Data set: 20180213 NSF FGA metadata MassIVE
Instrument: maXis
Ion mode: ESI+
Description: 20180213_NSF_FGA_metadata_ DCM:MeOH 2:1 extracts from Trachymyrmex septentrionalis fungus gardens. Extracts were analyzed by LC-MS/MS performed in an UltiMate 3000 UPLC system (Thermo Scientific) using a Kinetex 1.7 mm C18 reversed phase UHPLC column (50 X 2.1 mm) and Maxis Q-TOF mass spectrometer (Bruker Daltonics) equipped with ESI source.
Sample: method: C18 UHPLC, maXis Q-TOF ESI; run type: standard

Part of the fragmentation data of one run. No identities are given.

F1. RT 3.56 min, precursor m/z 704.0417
166.025 → 0.14 | 224.906 → 0.07 | 254.148 → 0.07 | 258.946 → 0.09 | 322.906 → 0.11 | 373.971 → 0.07 | 412.017 → 0.10 | 435.182 → 0.07 | 484.857 → 0.10 | 494.286 → 0.10 | 512.007 → 0.08 | 538.010 → 0.06 | 582.015 → 0.10 | 583.037 → 0.10 | 597.949 → 0.12 | 602.018 → 0.31 | 603.009 → 0.08 | 611.664 → 0.07 | 616.944 → 0.06 | 622.028 → 0.19 | 639.704 → 0.08 | 639.966 → 0.15 | 641.516 → 0.12 | 644.001 → 1.00 | 648.916 → 0.05 | 657.927 → 0.08 | 679.011 → 0.08 | 685.973 → 0.07

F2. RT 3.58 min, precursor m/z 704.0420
152.898 → 0.09 | 303.058 → 0.09 | 372.230 → 0.16 | 373.958 → 0.08 | 380.136 → 0.05 | 455.906 → 0.04 | 484.247 → 0.09 | 501.816 → 0.08 | 502.858 → 0.13 | 516.996 → 0.09 | 522.764 → 0.08 | 527.887 → 0.05 | 566.966 → 0.06 | 577.080 → 0.04 | 582.020 → 0.11 | 585.820 → 0.08 | 602.023 → 0.25 | 619.965 → 0.06 | 644.011 → 1.00 | 645.020 → 0.13 | 646.998 → 0.09 | 648.517 → 0.05 | 655.943 → 0.07 | 662.727 → 0.06 | 685.941 → 0.05

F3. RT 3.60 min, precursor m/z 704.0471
204.903 → 0.13 | 223.155 → 0.14 | 270.808 → 0.07 | 306.759 → 0.06 | 339.983 → 0.12 | 372.919 → 0.07 | 394.900 → 0.10 | 446.188 → 0.09 | 468.749 → 0.09 | 468.877 → 0.09 | 475.841 → 0.11 | 509.097 → 0.10 | 529.963 → 0.11 | 543.080 → 0.09 | 582.018 → 0.12 | 583.812 → 0.08 | 601.620 → 0.06 | 602.044 → 0.18 | 602.090 → 0.09 | 602.902 → 0.08 | 603.568 → 0.06 | 622.036 → 0.06 | 634.485 → 0.05 | 640.277 → 0.11 | 644.015 → 1.00 | 644.996 → 0.08 | 646.012 → 0.05 | 677.981 → 0.17

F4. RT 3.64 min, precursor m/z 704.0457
256.919 → 0.05 | 308.958 → 0.13 | 323.226 → 0.10 | 342.996 → 0.12 | 346.883 → 0.10 | 350.014 → 0.12 | 359.068 → 0.04 | 413.069 → 0.09 | 433.171 → 0.06 | 444.800 → 0.06 | 447.927 → 0.08 | 475.174 → 0.08 | 497.739 → 0.06 | 508.893 → 0.05 | 566.117 → 0.07 | 580.782 → 0.08 | 582.703 → 0.09 | 596.879 → 0.11 | 602.023 → 0.09 | 641.504 → 0.04 | 644.013 → 1.00 | 645.015 → 0.15 | 685.974 → 0.05

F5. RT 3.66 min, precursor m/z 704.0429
230.854 → 0.12 | 289.868 → 0.09 | 403.780 → 0.15 | 459.149 → 0.12 | 517.862 → 0.14 | 520.020 → 0.10 | 525.923 → 0.11 | 540.021 → 0.09 | 565.148 → 0.12 | 597.998 → 0.12 | 602.042 → 0.23 | 603.007 → 0.09 | 603.068 → 0.19 | 617.981 → 0.11 | 622.199 → 0.09 | 643.945 → 0.13 | 644.014 → 1.00 | 645.032 → 0.14 | 645.772 → 0.11 | 659.981 → 0.05 | 685.961 → 0.09 | 694.971 → 0.09

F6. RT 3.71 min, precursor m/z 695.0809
226.049 → 0.06 | 273.924 → 0.05 | 311.081 → 0.06 | 313.088 → 0.07 | 322.000 → 0.06 | 331.891 → 0.07 | 333.061 → 0.07 | 335.022 → 0.08 | 349.023 → 0.30 | 350.043 → 0.10 | 351.029 → 0.05 | 355.040 → 0.09 | 355.267 → 0.05 | 367.037 → 0.30 | 368.034 → 0.06 | 371.030 → 0.08 | 385.049 → 0.62 | 405.011 → 0.07 | 486.981 → 0.08 | 525.990 → 0.06 | 540.007 → 0.05 | 622.008 → 0.08 | 652.996 → 0.09 | 658.970 → 0.06 | 659.105 → 1.00 | 660.108 → 0.38 | 661.092 → 0.09 | 682.077 → 0.06

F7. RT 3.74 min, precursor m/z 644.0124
248.993 → 0.13 | 262.876 → 0.15 | 270.971 → 0.14 | 286.879 → 0.11 | 309.172 → 0.14 | 309.931 → 0.11 | 311.087 → 0.14 | 333.064 → 0.79 | 334.955 → 0.14 | 335.049 → 0.12 | 367.040 → 0.16 | 368.986 → 0.14 | 385.054 → 0.14 | 428.142 → 0.09 | 475.994 → 0.09 | 479.976 → 0.10 | 498.985 → 0.16 | 518.002 → 0.43 | 520.005 → 0.09 | 540.977 → 0.10 | 562.001 → 0.16 | 582.017 → 0.15 | 582.050 → 0.13 | 602.024 → 1.00 | 603.044 → 0.13 | 622.048 → 0.13 | 640.977 → 0.24 | 641.513 → 0.09

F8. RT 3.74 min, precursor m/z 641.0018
290.942 → 0.07 | 307.018 → 0.05 | 327.960 → 0.09 | 333.056 → 0.07 | 333.952 → 0.06 | 335.050 → 0.06 | 338.815 → 0.07 | 356.963 → 0.06 | 372.167 → 0.08 | 455.982 → 0.06 | 480.857 → 0.08 | 491.748 → 0.05 | 491.982 → 0.04 | 494.986 → 0.07 | 509.979 → 0.06 | 517.990 → 0.11 | 537.938 → 0.06 | 539.960 → 0.05 | 540.230 → 0.07 | 543.062 → 0.04 | 556.966 → 0.04 | 582.022 → 0.09 | 597.991 → 0.07 | 601.919 → 0.11 | 602.020 → 1.00 | 603.026 → 0.06 | 612.920 → 0.05 | 622.078 → 0.10

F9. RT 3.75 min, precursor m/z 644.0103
125.989 → 0.15 | 270.112 → 0.09 | 277.952 → 0.07 | 279.272 → 0.07 | 298.923 → 0.07 | 317.999 → 0.11 | 319.998 → 0.11 | 337.905 → 0.09 | 351.951 → 0.11 | 431.132 → 0.09 | 453.962 → 0.10 | 466.982 → 0.09 | 487.913 → 0.07 | 507.837 → 0.08 | 518.002 → 0.20 | 540.054 → 0.08 | 543.023 → 0.09 | 544.029 → 0.10 | 563.007 → 0.11 | 563.907 → 0.09 | 602.025 → 1.00 | 603.006 → 0.16 | 603.188 → 0.07 | 617.966 → 0.10 | 622.034 → 0.08 | 637.954 → 0.16 | 639.943 → 0.07 | 640.048 → 0.11

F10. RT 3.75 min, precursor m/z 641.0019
218.110 → 0.14 | 234.976 → 0.11 | 258.986 → 0.09 | 355.058 → 0.08 | 391.944 → 0.11 | 402.756 → 0.11 | 452.942 → 0.11 | 484.740 → 0.11 | 493.257 → 0.08 | 501.985 → 0.08 | 513.699 → 0.09 | 522.030 → 0.16 | 538.904 → 0.08 | 540.005 → 0.08 | 541.021 → 0.09 | 547.547 → 0.11 | 571.044 → 0.08 | 579.782 → 0.08 | 583.023 → 0.07 | 583.800 → 0.07 | 590.915 → 0.10 | 602.024 → 1.00 | 603.028 → 0.33 | 617.096 → 0.06 | 619.953 → 0.09 | 621.959 → 0.08 | 622.031 → 0.08 | 641.007 → 0.50

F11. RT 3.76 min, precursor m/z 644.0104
170.939 → 0.19 | 172.042 → 0.20 | 269.975 → 0.17 | 311.943 → 0.12 | 319.910 → 0.20 | 333.067 → 0.26 | 352.017 → 0.14 | 361.065 → 0.15 | 373.958 → 0.19 | 386.803 → 0.12 | 394.963 → 0.19 | 406.985 → 0.15 | 449.836 → 0.13 | 518.005 → 0.14 | 519.011 → 0.15 | 528.954 → 0.12 | 537.996 → 0.13 | 539.992 → 0.24 | 561.981 → 0.13 | 582.028 → 0.52 | 599.963 → 0.21 | 601.902 → 0.13 | 602.026 → 1.00 | 602.930 → 0.15 | 603.038 → 0.15 | 637.963 → 0.18 | 641.979 → 0.14 | 644.008 → 0.68

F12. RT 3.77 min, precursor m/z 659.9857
252.816 → 0.10 | 272.922 → 0.21 | 285.917 → 0.09 | 311.074 → 0.09 | 329.997 → 0.11 | 366.783 → 0.11 | 420.992 → 0.09 | 428.893 → 0.13 | 435.977 → 0.16 | 437.946 → 0.08 | 455.988 → 0.08 | 456.973 → 0.10 | 459.201 → 0.11 | 472.739 → 0.16 | 501.989 → 0.08 | 534.889 → 0.13 | 539.999 → 0.12 | 542.013 → 0.11 | 558.001 → 0.13 | 591.286 → 0.10 | 602.018 → 1.00 | 603.032 → 0.11 | 617.993 → 0.12 | 619.982 → 0.12 | 622.055 → 0.08 | 637.979 → 0.12 | 657.985 → 0.09 | 658.024 → 0.18
